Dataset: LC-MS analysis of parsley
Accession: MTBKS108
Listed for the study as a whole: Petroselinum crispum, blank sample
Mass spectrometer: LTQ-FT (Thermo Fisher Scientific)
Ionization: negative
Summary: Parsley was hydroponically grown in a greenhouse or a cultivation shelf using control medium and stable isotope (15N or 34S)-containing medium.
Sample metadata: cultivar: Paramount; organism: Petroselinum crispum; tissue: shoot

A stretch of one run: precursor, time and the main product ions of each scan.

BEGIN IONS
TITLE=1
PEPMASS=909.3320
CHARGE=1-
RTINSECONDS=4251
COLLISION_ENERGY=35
699.1419 3
713.3936 100
727.4294 2
767.5015 8
861.2459 7
890.9930 3
END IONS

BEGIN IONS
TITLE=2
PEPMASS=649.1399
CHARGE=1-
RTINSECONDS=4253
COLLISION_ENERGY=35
253.8100 6
272.1728 30
307.0771 2
355.0862 2
415.4268 2
475.3585 2
496.8360 2
563.3754 2
575.0710 2
589.4472 6
602.7925 3
605.3170 100
612.6852 5
619.3071 1
622.0810 5
626.6381 6
630.4011 2
631.3802 2
END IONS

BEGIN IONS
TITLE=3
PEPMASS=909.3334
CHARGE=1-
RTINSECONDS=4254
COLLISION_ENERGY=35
713.3280 100
767.2820 6
861.3420 6
873.4999 2
890.7864 2
891.4037 4
END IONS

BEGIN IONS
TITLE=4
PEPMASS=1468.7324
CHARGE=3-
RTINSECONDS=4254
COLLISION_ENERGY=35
1109.6652 79
1200.1221 26
1443.9148 100
END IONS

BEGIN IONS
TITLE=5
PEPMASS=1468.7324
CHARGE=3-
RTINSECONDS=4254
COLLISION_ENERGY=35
1147.5381 17
1324.1746 28
1354.9894 26
1424.2355 27
1425.7950 100
1454.2339 66
1659.2157 88
1986.3746 18
END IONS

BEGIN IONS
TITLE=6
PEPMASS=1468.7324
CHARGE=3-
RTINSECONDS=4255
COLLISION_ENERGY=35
1382.6814 100
END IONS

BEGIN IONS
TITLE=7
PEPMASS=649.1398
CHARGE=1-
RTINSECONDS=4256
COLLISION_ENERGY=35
255.1909 2
272.1797 13
279.2477 1
280.3020 2
397.1607 1
415.4457 1
470.3472 1
517.5848 2
524.3417 1
557.2491 4
566.0329 2
572.0953 2
589.5851 4
605.2803 100
612.2164 2
613.3713 6
617.2828 1
631.3270 4
END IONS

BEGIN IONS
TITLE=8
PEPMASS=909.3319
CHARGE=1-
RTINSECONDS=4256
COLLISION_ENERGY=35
713.4310 100
767.4939 5
861.5386 8
891.1387 8
END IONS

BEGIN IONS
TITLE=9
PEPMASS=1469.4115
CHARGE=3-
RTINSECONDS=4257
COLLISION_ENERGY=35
804.4288 26
1038.5748 9
1196.4778 53
1273.3828 8
1354.8420 17
1386.5649 28
1424.4994 7
1432.8961 55
1444.1978 100
1447.7816 49
END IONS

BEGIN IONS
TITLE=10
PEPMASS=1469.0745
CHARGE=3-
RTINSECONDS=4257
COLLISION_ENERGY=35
668.2250 36
1021.3940 16
1053.7102 15
1318.4915 18
1321.0579 100
1358.5436 15
1449.5430 18
1745.9987 10
END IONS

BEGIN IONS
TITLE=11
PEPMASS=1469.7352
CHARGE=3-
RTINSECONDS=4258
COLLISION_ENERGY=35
752.2874 22
1444.9091 100
1871.1530 47
END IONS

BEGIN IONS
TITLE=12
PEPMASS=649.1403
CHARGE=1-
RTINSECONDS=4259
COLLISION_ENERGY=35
241.3017 3
272.1701 3
306.3632 3
337.3693 1
411.2562 2
461.2208 3
500.2878 2
548.2175 2
559.7321 4
577.5138 3
586.0764 2
591.0905 2
603.0551 3
605.2004 100
616.5264 4
630.4804 2
631.2265 5
644.2676 2
END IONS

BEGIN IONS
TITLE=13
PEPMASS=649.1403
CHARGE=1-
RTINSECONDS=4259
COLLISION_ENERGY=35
251.2308 8
302.3562 11
312.2104 8
384.1163 6
415.2960 22
525.3831 6
553.0953 7
562.5027 6
575.7974 11
590.2823 8
595.6868 14
604.5478 38
605.3699 16
606.4230 100
613.6251 6
627.8680 13
631.3908 14
632.3476 9
END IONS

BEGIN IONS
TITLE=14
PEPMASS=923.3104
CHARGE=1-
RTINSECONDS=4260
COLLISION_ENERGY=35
371.0989 3
505.3160 3
531.6385 4
549.1495 7
567.2287 8
605.4641 6
667.2095 4
711.2495 6
715.5095 3
727.2925 71
729.3282 11
747.3210 39
781.1419 12
843.6255 3
875.2893 51
887.2366 14
894.7064 4
905.3643 100
END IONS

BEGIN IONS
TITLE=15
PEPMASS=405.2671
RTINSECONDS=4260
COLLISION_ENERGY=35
174.9178 1
220.1803 1
224.9737 1
311.9102 2
321.2971 1
333.2111 1
336.3455 1
341.2404 29
347.1733 3
359.1831 100
361.0998 1
377.2876 2
387.4317 8
391.0376 4
END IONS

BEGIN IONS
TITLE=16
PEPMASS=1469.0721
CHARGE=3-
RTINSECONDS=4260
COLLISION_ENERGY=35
1037.5566 75
1308.8285 100
1351.1595 62
1445.3096 53
1454.6118 72
END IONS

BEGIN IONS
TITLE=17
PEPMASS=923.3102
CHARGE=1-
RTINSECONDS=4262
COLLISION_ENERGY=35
501.3121 5
519.3057 7
551.4099 7
567.3567 7
681.4371 5
697.4017 5
699.5184 5
725.4058 6
727.3769 55
728.1738 5
729.3957 6
747.4160 39
781.2697 28
861.5084 8
875.4073 69
887.3353 14
905.2391 100
905.9075 11
END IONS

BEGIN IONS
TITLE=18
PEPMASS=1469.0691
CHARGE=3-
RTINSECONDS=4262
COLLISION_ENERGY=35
932.8154 21
1036.4707 18
1444.4939 100
1465.3217 36
1852.2053 48
END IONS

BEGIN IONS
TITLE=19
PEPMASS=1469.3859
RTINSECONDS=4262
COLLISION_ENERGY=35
503.2196 12
551.7554 6
807.4457 9
912.5807 54
1019.2841 100
1027.6635 54
1209.5872 33
1290.8635 26
1447.9117 73
END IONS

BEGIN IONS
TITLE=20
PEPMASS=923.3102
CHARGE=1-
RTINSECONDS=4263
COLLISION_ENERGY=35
501.2382 6
519.2006 7
549.3298 7
567.2921 14
712.4968 8
727.1906 36
728.3729 42
729.8038 16
747.5197 13
748.3994 49
781.2984 6
782.1976 26
838.2398 6
875.3519 17
876.3769 37
887.4234 8
905.4651 15
906.2327 100
END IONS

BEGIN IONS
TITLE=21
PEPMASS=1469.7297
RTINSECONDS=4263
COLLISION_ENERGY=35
1137.4104 6
1377.4343 53
1451.5973 26
1454.3984 67
1460.4304 100
END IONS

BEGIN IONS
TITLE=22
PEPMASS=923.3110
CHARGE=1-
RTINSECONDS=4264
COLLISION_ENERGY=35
351.3444 4
355.1117 3
371.0983 2
501.2770 4
519.2963 4
549.3041 7
567.2772 11
667.6530 2
699.2686 3
727.3087 40
729.2711 23
747.2457 39
781.4597 9
822.1563 4
875.3753 58
887.5439 9
891.2159 3
905.3202 100
END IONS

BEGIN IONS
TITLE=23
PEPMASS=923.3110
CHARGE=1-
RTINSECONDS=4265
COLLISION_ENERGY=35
355.1911 5
552.0921 4
567.3852 6
668.2640 4
700.4283 5
727.1690 24
728.2862 22
729.3303 6
730.3483 13
747.3729 27
748.3425 23
781.4086 5
782.3121 11
875.6817 8
876.3345 36
888.3982 6
905.6076 40
906.4065 100
END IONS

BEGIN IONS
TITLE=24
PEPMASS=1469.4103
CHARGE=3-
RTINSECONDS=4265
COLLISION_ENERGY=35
1158.9097 100
1291.4602 44
1340.9221 58
1370.2002 53
1378.0798 67
1436.6486 29
1848.3993 100
END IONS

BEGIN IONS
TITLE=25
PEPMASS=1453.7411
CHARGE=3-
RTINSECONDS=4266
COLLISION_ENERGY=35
1285.8116 10
1295.5549 86
1310.3679 28
1351.0112 24
1409.4575 9
1419.0341 14
1423.0790 29
1424.1549 9
1424.9141 15
1429.0697 88
1433.0785 100
1433.8075 10
1439.0055 64
1579.5303 9
1829.7340 10
1838.5699 12
1943.8928 35
1965.9769 9
END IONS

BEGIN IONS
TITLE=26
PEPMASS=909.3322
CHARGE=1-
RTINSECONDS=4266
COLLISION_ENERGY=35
443.5304 1
713.4695 44
714.3960 100
715.1926 1
734.5472 1
767.3087 3
768.3881 4
785.4735 1
787.5212 2
830.5197 1
862.2197 7
863.6822 3
874.5502 1
890.9494 5
892.2321 16
END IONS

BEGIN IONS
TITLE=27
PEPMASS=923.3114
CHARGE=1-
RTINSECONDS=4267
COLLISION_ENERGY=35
519.2518 5
567.3376 19
568.3003 8
726.6583 11
727.3314 28
728.3389 26
729.2737 10
730.4561 10
747.3254 57
748.3673 19
781.2346 27
782.3716 8
862.4137 4
875.3282 36
876.4183 36
888.3727 9
905.2766 100
906.4112 77
END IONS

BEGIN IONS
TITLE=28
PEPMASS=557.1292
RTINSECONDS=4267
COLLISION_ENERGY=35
324.9733 1
349.1580 2
390.1840 1
394.2508 1
471.4125 6
476.4462 2
511.0372 1
513.2443 100
538.2736 3
539.2776 3
END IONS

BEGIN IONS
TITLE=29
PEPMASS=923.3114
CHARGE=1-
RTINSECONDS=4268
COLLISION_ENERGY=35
327.3817 8
549.4814 8
550.2719 18
567.2333 11
569.4260 9
726.8878 9
728.2510 30
729.3788 41
731.3804 9
748.2360 35
749.4020 45
783.3453 15
863.4369 11
876.8282 31
877.5561 24
905.9725 35
907.2298 100
907.8993 16
END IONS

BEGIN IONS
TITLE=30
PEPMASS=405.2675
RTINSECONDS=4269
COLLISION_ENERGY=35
155.1441 2
169.1158 2
189.2132 1
262.3029 1
277.3448 1
313.0576 1
336.9900 1
339.2563 5
341.3316 28
345.2772 2
347.0301 2
359.3518 100
361.2496 7
361.9953 3
369.3411 2
371.3361 1
372.8368 1
387.3162 17
END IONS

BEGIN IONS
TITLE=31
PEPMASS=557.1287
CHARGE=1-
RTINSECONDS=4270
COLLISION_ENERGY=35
226.8580 1
273.0736 1
349.2225 2
377.1259 2
423.3592 2
427.3934 4
439.5196 1
461.1893 1
471.2469 7
473.4736 1
476.2943 1
477.7914 2
487.2498 1
513.2420 100
519.5584 2
538.4003 1
539.2584 8
END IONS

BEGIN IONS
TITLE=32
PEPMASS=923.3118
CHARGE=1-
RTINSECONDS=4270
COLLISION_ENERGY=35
519.3136 9
552.5083 14
553.3658 11
727.1622 30
728.3216 63
729.3963 35
730.2314 10
747.2174 15
748.2947 22
749.3074 35
782.3788 9
783.2352 23
876.2744 31
877.4480 51
881.4892 12
905.9567 13
906.5672 64
907.3043 100
END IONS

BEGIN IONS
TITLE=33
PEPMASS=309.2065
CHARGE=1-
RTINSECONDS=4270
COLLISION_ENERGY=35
171.1051 3
181.1143 1
183.0666 30
195.0865 4
209.1371 10
221.2456 6
225.2334 1
229.2852 3
239.1809 50
247.2263 3
251.2336 3
263.2456 2
265.1073 2
266.0230 1
273.2532 11
291.3484 100
END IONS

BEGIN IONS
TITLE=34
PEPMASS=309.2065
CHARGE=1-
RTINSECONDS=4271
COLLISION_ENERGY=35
183.1678 1
184.0706 1
267.2829 91
293.1453 100
END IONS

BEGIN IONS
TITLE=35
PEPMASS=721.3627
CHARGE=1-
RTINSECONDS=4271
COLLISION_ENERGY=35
329.3558 7
345.2371 5
363.0276 6
391.4316 5
397.3228 18
415.1625 13
471.5153 9
483.4224 19
484.4421 11
485.2681 14
655.0766 13
661.4589 5
674.7109 21
675.3564 100
677.6594 6
684.4967 13
685.1687 14
703.3354 22
END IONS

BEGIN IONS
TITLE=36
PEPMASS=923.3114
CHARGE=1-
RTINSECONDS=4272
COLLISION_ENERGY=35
339.9991 10
550.6964 8
681.2578 7
717.2350 7
726.8841 7
728.1392 34
729.3752 35
731.3730 14
747.2488 7
748.3432 28
749.4008 23
782.3104 19
783.2318 28
876.3619 23
877.3823 51
889.1918 11
906.4175 47
907.3663 100
END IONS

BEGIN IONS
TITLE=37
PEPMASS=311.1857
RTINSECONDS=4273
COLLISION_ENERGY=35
183.0437 2
184.1111 1
267.2394 100
293.2508 95
END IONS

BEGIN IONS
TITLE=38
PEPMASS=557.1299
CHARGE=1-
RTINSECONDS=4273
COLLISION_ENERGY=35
227.0767 3
294.2947 2
319.2424 2
324.0441 2
325.3267 3
340.7534 1
348.8472 3
397.2913 1
421.0935 2
468.9171 1
471.2483 3
473.4354 2
475.4608 1
481.9592 2
511.2311 2
513.2352 100
525.3726 2
538.9731 7
END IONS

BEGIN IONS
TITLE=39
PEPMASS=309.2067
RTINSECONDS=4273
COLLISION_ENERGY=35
171.1442 1
183.0558 22
195.1612 6
209.0962 8
211.1051 1
221.0938 6
225.0927 1
229.2031 3
239.1937 50
247.2383 3
251.3166 2
265.1143 2
273.1744 7
281.0797 1
291.2921 100
END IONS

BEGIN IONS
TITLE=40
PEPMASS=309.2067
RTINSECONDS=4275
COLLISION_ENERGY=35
171.1313 1
183.0766 25
195.1839 5
209.0833 7
221.1347 6
229.2745 3
239.1718 48
265.2328 2
273.1537 7
291.2499 100
END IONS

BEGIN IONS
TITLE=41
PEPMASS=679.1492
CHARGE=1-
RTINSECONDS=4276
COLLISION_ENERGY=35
391.3903 2
409.4252 1
492.3365 1
503.3612 3
533.2025 2
573.0182 2
576.6014 1
591.5373 3
606.8732 1
614.5037 1
619.2417 1
624.9654 1
628.0701 1
632.9736 3
635.3325 100
642.4162 2
651.2943 2
660.4734 5
END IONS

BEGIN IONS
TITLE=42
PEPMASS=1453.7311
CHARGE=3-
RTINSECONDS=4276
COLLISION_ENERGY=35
1285.7546 13
1289.8091 7
1295.5486 94
1310.1320 28
1328.1157 4
1350.9094 23
1418.8889 10
1422.8567 18
1424.0753 8
1425.0409 6
1428.9961 79
1433.0341 100
1433.9176 5
1438.9591 36
1829.2919 14
1838.5564 5
1943.8658 23
1965.9519 10
END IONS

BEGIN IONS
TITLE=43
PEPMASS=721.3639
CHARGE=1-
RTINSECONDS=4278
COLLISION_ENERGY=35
255.2700 3
397.2307 7
457.4808 2
471.4913 5
483.3403 4
484.3714 16
485.4589 5
519.1712 1
611.6533 3
675.2067 100
677.4163 4
685.3638 3
693.5176 1
703.3237 8
704.2082 4
END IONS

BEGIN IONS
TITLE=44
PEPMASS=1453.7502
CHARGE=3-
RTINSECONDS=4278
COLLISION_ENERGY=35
1285.7412 18
1289.8992 8
1295.6299 100
1300.4758 13
1310.1804 17
1351.0411 27
1362.6106 14
1423.1307 20
1424.5249 16
1427.1826 15
1429.1088 64
1433.0166 96
1433.7133 9
1438.9596 69
1829.7316 16
1860.2963 8
1943.8381 43
1965.5785 11
END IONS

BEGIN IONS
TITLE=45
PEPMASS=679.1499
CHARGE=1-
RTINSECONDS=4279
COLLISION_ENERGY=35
308.3349 1
435.4434 1
488.9423 1
632.5344 1
633.1853 1
635.2338 100
643.3517 1
647.4426 3
660.9847 2
661.6022 2
END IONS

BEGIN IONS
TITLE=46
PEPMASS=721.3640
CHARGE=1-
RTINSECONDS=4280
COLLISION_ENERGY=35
255.2845 2
397.1435 18
415.1888 4
464.4159 2
465.2195 1
471.4130 3
483.4788 3
484.4528 3
513.4732 2
619.1299 2
643.8126 1
667.1762 1
675.2094 100
677.1553 3
677.8719 4
703.2480 2
END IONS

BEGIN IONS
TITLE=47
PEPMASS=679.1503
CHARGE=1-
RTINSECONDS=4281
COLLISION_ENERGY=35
509.6078 1
592.9512 1
607.1402 1
632.4222 1
635.3018 100
661.4277 1
END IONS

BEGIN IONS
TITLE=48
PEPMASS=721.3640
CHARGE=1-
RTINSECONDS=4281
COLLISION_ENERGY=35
256.2471 3
391.2640 9
392.3326 4
397.3983 23
398.0814 10
410.1605 5
465.4164 9
483.3729 4
484.3885 6
590.8487 6
665.5213 4
675.5176 100
676.3931 98
677.5455 6
691.2190 4
700.7101 5
703.3223 5
704.1508 9
END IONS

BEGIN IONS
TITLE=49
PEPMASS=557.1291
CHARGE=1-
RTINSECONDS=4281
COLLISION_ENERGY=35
315.2271 1
452.2081 1
472.1879 5
512.2151 1
514.1205 100
520.6442 1
522.3766 2
525.4277 2
539.5641 2
END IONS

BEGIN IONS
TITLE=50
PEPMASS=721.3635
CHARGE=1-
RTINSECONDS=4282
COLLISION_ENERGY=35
287.2338 1
397.2264 5
398.2302 2
415.4534 2
484.3400 2
485.4861 1
675.2567 100
676.3191 18
704.5991 2
END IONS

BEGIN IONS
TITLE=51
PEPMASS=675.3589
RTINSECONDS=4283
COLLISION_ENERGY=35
235.0094 5
253.1808 2
277.3237 6
287.2029 3
305.2253 7
323.1351 2
397.2243 100
415.2982 29
462.3513 1
471.3340 2
529.4589 1
541.0014 1
599.5264 2
629.0056 3
630.9284 2
643.2510 4
653.3391 4
658.3688 2
END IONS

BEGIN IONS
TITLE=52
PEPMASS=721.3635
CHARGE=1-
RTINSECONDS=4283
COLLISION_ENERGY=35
397.1669 5
398.3331 10
399.3770 3
472.6844 4
553.2042 8
586.9287 9
635.5233 4
642.2269 4
659.4041 3
675.3400 4
676.5375 60
677.3865 100
679.2852 10
690.9586 5
695.1846 5
701.3591 6
704.9395 6
705.5647 6
END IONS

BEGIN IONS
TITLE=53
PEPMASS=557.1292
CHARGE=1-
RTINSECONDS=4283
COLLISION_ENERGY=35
220.1911 1
226.9713 3
269.0406 3
270.1808 2
326.3650 5
341.8529 2
343.1605 2
351.2657 1
416.4600 5
449.5040 4
454.0416 2
470.5059 4
481.4826 2
490.0476 5
497.0525 1
514.2385 100
515.8551 2
540.1605 3
END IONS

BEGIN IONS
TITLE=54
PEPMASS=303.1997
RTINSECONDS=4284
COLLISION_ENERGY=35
285.2097 100
287.2422 3
END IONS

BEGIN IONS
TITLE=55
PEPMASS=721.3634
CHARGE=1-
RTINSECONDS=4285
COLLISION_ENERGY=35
305.1832 1
391.2120 1
392.2136 1
397.1476 8
415.3779 2
421.3375 2
632.7418 2
675.2328 100
676.2900 15
679.7393 1
704.3831 2
END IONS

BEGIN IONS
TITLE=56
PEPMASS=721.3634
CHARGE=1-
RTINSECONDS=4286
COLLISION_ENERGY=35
223.2632 3
288.9651 2
348.2635 4
397.3116 4
399.1049 7
416.0356 7
460.8691 2
513.2803 3
549.2013 2
553.5359 3
574.5002 3
636.4429 3
649.4628 4
676.2378 100
677.4261 47
680.4047 2
687.1709 2
705.3343 12
END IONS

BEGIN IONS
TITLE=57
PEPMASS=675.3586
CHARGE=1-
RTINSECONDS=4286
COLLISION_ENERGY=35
235.1350 5
277.2568 3
287.2973 3
305.3497 6
318.0325 1
397.1745 100
398.2277 61
415.2165 23
416.3364 21
472.2101 1
489.3021 2
570.3676 2
579.4016 2
600.5940 1
630.0887 2
639.9000 1
644.4846 1
658.0622 3
END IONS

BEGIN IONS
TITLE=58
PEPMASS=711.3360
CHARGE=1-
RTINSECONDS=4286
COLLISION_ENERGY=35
235.1460 14
277.2680 3
281.1265 2
287.1597 4
305.1471 6
383.1711 3
397.1827 100
415.2372 33
445.2676 2
664.5613 2
665.1705 3
667.4213 3
675.2961 54
679.3119 2
681.0309 5
692.6616 5
693.5468 4
702.5012 3
END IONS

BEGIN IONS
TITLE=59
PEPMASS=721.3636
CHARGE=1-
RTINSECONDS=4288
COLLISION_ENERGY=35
392.3428 4
393.3127 3
397.3649 3
398.2800 5
399.3334 3
471.3380 4
535.4797 3
560.2357 3
577.6209 6
641.5596 3
675.2387 7
676.3093 51
677.2817 100
679.5078 9
686.9713 3
691.2699 3
695.5126 3
716.8939 4
END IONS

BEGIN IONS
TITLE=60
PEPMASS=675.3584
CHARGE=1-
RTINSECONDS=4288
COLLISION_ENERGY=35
235.1057 12
236.0500 2
253.1532 2
277.3372 4
278.2652 3
287.0309 6
305.0508 3
306.3385 5
379.2401 2
397.1832 100
398.2926 71
415.2271 46
416.2197 25
440.2817 2
588.3982 3
600.4162 2
632.3207 2
639.9281 2
END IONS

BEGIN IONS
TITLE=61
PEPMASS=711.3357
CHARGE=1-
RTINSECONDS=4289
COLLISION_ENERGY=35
235.0481 8
253.0680 3
263.0926 2
277.3358 2
287.1090 3
304.9994 5
313.7449 1
379.3056 1
397.1638 100
415.1589 27
540.3233 2
547.3994 2
665.4625 2
666.9636 3
675.2029 26
689.4832 1
693.3079 3
END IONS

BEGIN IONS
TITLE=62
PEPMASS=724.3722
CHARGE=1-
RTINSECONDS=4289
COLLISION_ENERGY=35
325.1274 2
398.1535 6
399.2473 5
400.4677 2
417.1801 4
441.4831 2
464.2040 7
473.5720 2
485.3211 4
500.2219 3
639.7876 4
664.4236 6
676.2813 3
677.3532 23
678.2278 100
680.2079 5
702.8214 3
706.0657 7
END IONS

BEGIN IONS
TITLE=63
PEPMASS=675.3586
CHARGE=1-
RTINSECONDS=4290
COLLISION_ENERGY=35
235.0652 14
236.1668 4
253.0016 2
277.2189 5
278.0219 3
287.2783 2
288.2028 1
305.1579 6
306.1849 4
324.3997 1
379.3914 2
397.1895 100
398.3017 69
415.2642 29
416.1898 25
644.0492 2
658.5203 2
END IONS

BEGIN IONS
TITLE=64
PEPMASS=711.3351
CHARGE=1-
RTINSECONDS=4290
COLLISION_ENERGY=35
235.1325 7
253.2807 2
276.9884 2
287.0654 3
305.1701 4
367.3176 1
379.1295 1
397.1965 100
415.2688 24
497.2565 2
523.2032 1
557.2974 1
643.4302 2
675.2315 25
692.4744 2
693.3100 1
END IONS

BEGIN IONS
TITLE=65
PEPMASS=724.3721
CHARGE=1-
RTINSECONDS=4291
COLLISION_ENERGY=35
236.1972 4
397.0569 1
399.3337 5
400.2702 3
445.9199 11
464.2961 11
548.6688 3
572.3176 2
623.4957 2
662.6017 4
664.6326 2
675.8362 4
676.6475 7
677.2746 35
678.2650 100
688.1028 5
706.5367 6
715.7421 4
END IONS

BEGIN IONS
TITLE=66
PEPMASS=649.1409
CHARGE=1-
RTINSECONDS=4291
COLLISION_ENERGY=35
269.2809 8
276.9367 8
285.2068 8
293.2129 7
306.9730 19
395.3428 8
397.0522 12
414.7957 8
455.6893 18
572.5132 9
573.3808 10
574.7974 11
604.7213 28
605.3774 100
611.5112 9
615.3038 19
629.9694 23
631.3843 10
END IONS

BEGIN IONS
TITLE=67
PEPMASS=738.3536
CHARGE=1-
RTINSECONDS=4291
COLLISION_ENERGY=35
264.9702 30
307.2447 48
402.4694 100
495.3267 28
537.3940 37
563.3961 24
578.3510 38
603.9862 36
657.3381 31
662.1563 37
684.2728 30
691.7549 44
692.4366 70
695.9978 31
702.5776 29
709.9144 28
719.2474 28
720.5048 42
END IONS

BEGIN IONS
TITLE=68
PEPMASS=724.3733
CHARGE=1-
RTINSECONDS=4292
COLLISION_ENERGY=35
241.1699 2
252.9397 2
341.1512 2
398.1304 10
399.2078 7
400.2237 4
403.3736 2
417.2968 4
446.2666 2
464.3652 4
589.7148 2
664.4389 6
675.4238 6
676.4293 13
677.2615 100
678.2811 73
688.6491 2
706.5306 3
END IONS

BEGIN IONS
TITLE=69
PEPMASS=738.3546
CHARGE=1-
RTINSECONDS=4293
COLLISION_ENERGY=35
224.9809 21
307.7882 16
351.2725 19
401.3648 98
402.1276 100
404.3435 25
453.5496 21
471.2812 29
570.2261 11
581.5858 15
600.5192 31
605.9842 39
607.6580 20
619.9772 14
642.3619 12
663.4908 19
719.8977 17
720.5536 13
END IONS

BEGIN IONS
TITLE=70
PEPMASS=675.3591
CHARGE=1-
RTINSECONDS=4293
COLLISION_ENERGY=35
235.0086 11
283.3288 5
288.1813 4
307.1965 4
353.0891 3
397.1949 84
398.1805 90
399.1573 100
415.5099 22
416.3840 49
417.2827 60
531.4872 12
585.5218 6
629.8997 3
631.2244 4
633.3614 11
659.4755 7
667.7906 5
END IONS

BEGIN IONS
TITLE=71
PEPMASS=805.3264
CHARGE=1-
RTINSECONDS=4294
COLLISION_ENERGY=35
414.9098 3
457.2904 3
459.5125 3
477.6649 5
479.6682 4
495.4147 4
569.4104 5
667.6148 5
670.6754 3
675.2369 36
681.6042 2
721.0135 50
729.3284 5
758.8561 100
761.3172 11
769.6585 2
773.3161 5
787.5156 12
END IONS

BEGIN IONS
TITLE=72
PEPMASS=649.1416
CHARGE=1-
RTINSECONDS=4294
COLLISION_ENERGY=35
199.1104 67
311.1781 37
315.2686 28
387.2292 21
397.2103 88
415.2239 60
441.3644 23
464.5554 27
572.6906 33
588.2554 24
597.2452 89
602.3750 30
603.4042 59
605.5272 100
615.1408 31
617.1664 87
630.7196 40
632.4584 43
END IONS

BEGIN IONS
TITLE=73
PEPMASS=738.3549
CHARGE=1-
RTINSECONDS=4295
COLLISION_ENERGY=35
384.0422 14
401.4011 100
402.0739 60
489.3159 12
510.2222 30
513.8434 14
557.6094 10
564.3289 15
581.2526 14
606.1862 25
608.2314 22
615.4169 11
680.5121 10
692.2204 17
694.2480 18
696.5558 14
701.9426 14
719.8556 14
END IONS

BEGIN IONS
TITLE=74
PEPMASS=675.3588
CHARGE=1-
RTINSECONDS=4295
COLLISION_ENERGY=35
235.0097 23
235.9084 17
253.1568 6
278.2001 13
287.2114 11
288.1221 9
306.2035 10
324.2095 7
338.1961 8
397.1938 60
398.2195 98
399.2399 100
415.0670 19
416.4655 48
417.3406 35
449.2026 8
573.3437 6
588.9270 7
END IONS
